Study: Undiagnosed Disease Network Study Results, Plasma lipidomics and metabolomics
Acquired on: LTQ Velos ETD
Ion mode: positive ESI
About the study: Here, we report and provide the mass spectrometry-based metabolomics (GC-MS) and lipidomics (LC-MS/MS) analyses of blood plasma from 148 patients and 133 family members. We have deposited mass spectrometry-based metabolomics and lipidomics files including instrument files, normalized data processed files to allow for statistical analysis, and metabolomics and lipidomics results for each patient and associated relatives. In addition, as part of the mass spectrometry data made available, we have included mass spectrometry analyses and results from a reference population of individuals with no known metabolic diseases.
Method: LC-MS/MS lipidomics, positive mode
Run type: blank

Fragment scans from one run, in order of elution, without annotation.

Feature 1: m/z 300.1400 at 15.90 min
>70%: 283.127
30-70%: 265.105 282.330
10-30%: 168.043 223.180 240.188 244.232 248.068 255.114 272.275
<10%: 199.837 206.912 227.089 230.137 253.764 256.275 259.043

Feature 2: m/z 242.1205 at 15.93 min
>70%: 182.117 224.207
30-70%: 225.117
10-30%: 80.929 105.104 106.883 110.049 141.880 169.143 181.113 200.147 206.189 207.265
<10%: 128.036 166.157 213.241 215.040 223.220

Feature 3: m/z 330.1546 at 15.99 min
>70%: 207.168
30-70%: 268.262
10-30%: 145.042 186.065 269.281 312.140 313.171
<10%: 123.992 165.080 179.125 187.046 198.068 229.939 255.089 270.185 272.164 295.043 311.226

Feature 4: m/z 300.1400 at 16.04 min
>70%: 283.154
30-70%: 282.201
10-30%: 127.047
<10%: 100.051 106.048 114.034 119.086 141.023 178.097 211.088 211.946 241.054 255.305 257.306 265.211

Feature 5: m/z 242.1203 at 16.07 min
>70%: 182.213 224.258
30-70%: 200.070
10-30%: 181.049 184.173 225.148
<10%: 68.994 101.035 106.094 110.148 143.141 153.073 168.095 183.093 186.095 206.208 208.265 209.090

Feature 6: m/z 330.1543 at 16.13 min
>70%: 207.067
30-70%: 185.965 313.137
10-30%: 268.338 269.315 270.131 272.101 312.187
<10%: 145.074 165.187 168.911 187.046 198.199 256.230 258.124 295.262

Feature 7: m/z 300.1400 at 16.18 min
>70%: 283.194
30-70%: 282.155
10-30%: 127.077 153.006 164.969
<10%: 114.099 136.958 140.144 237.133 243.278 257.143 258.175

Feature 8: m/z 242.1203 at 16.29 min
>70%: 182.065 183.164 200.104 224.086 225.112
30-70%: 172.999 223.119
10-30%: 80.947 110.107 119.032 122.973 126.101 132.999 136.006 166.099 200.861 212.031 214.111

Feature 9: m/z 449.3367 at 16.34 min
>70%: 431.221
30-70%: 389.193 433.087
10-30%: 319.143 363.862 375.196 391.256 413.231 422.207 432.272 440.417
<10%: 141.090 305.145 329.095 335.223 363.028 385.456 403.343

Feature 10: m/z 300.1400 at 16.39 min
>70%: 283.111
30-70%: 282.155
10-30%: 100.129 124.069 226.127 241.182 254.107 258.094 265.109
<10%: 83.874 112.016 152.080 175.007 211.087 227.188 229.244 235.748 240.030

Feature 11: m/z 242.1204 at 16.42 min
>70%: 182.022 224.142
30-70%: 225.102
10-30%: 199.831 206.134 207.075 214.053
<10%: 80.986 83.085 95.046 109.120 133.093 141.919 163.043 163.854 189.222 194.040 201.049

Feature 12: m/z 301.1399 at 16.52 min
>70%: 240.283
30-70%: 283.265 284.226
10-30%: 197.119
<10%: 123.087 131.055 187.147 199.099 210.802 215.090 223.224 241.233 245.269 253.860 257.129 259.062 265.128 273.342

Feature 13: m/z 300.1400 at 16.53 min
>70%: 283.355
10-30%: 166.199 227.146 236.926 240.304 259.299 265.300
<10%: 106.042 178.040 194.133 198.223 207.257 212.081 242.225

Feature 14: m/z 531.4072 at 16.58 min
>70%: 345.112
30-70%: 273.098 513.252
10-30%: 291.081
<10%: 110.992 167.069

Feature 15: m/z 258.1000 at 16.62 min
>70%: 241.192
30-70%: 240.026
10-30%: 196.165 199.092
<10%: 97.114 153.188 168.057 170.192 174.048 182.097 212.090 212.989 217.054 222.170 223.207 229.097

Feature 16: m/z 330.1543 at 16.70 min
>70%: 207.099
30-70%: 186.022 312.806
10-30%: 169.138 268.227 269.237 272.154
<10%: 123.089 145.141 244.974 253.174 267.173 270.208 286.126 295.141

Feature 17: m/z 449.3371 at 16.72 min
>70%: 431.310
10-30%: 361.401 387.175 389.373 432.275
<10%: 123.094 308.993 335.350 337.397 371.157 375.353 388.741 391.321 403.295 413.326 421.434 422.149 440.497

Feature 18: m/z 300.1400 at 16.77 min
>70%: 283.255
30-70%: 239.962 282.269
10-30%: 138.177 140.974 151.151 199.097 202.062 226.268 252.941 259.011
<10%: 108.009 125.165 139.101 155.080 207.252 236.172 245.180

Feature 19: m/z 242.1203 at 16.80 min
>70%: 224.260
30-70%: 182.100 225.205
10-30%: 138.961 168.968 196.135 198.989 206.226 214.068
<10%: 127.980 138.122 159.042 159.987 165.055 183.866 185.114 194.877 200.178

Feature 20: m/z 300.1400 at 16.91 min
>70%: 283.072
10-30%: 106.116 121.113 151.177 179.095 180.111 190.134 228.197 240.089 268.882 283.910
<10%: 114.022 123.020 138.032 164.942 167.904 183.129 237.130

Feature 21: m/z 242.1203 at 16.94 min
>70%: 224.186
30-70%: 225.097
10-30%: 182.071 184.143 200.184
<10%: 80.901 98.123 105.967 135.165 147.176 157.094 183.102 196.133 197.075 200.836 206.115 211.117 214.094

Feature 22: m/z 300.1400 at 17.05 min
>70%: 283.172
30-70%: 241.200 281.922
10-30%: 90.023 167.929 200.088 216.273 225.142 239.239 240.190 243.186 254.142 258.180 266.140
<10%: 198.198 209.053 232.120 271.077

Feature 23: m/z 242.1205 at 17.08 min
>70%: 224.114
30-70%: 182.179 225.179
10-30%: 120.992 169.138 183.130 197.169 199.230 200.138 206.199
<10%: 108.896 113.064 139.154 153.020 168.178 178.130 198.108 214.121

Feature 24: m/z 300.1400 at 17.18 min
>70%: 283.112
30-70%: 282.205
10-30%: 167.064 194.130 240.053
<10%: 128.097 141.103 143.056 168.170 212.956 254.171 259.073 262.231 265.206 270.232

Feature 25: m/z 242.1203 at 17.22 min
>70%: 182.115
30-70%: 122.984 200.148 225.221
10-30%: 121.000 128.080 140.137 142.083 164.176 167.211 168.114 168.991 186.183 197.203 198.865 201.035 206.189
<10%: 184.198

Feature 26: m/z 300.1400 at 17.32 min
>70%: 282.159 283.282
10-30%: 109.148 114.062 116.099 138.821 212.188 218.001 222.170 227.288 237.228 243.245 254.262 264.143 265.194 266.169
<10%: 128.074 170.072

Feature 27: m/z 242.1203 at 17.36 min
>70%: 182.024 224.167
30-70%: 200.220 225.208
10-30%: 80.990 123.060 128.128 154.061 174.994 196.140 206.132 207.122 223.113
<10%: 120.932 129.008 135.954 143.997 157.027

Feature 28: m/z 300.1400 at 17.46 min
>70%: 283.186
30-70%: 282.118
10-30%: 186.092 212.177 239.015 241.058 254.288 265.200
<10%: 100.056 108.993 111.146 134.035 136.952 198.870 200.236 224.235 258.065 273.221

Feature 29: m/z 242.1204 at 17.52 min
>70%: 182.105 224.195 225.067
30-70%: 169.132
10-30%: 142.001 172.145 200.178 214.156
<10%: 90.946 109.039 149.170 165.910 195.007 198.223 208.145 213.151 223.000 225.938

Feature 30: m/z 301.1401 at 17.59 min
>70%: 283.190 284.266
30-70%: 255.184
10-30%: 159.091 196.972 211.166 241.178 245.038
<10%: 88.077 139.040 143.079 173.117 177.116 218.918 227.197 268.223 273.297 279.041
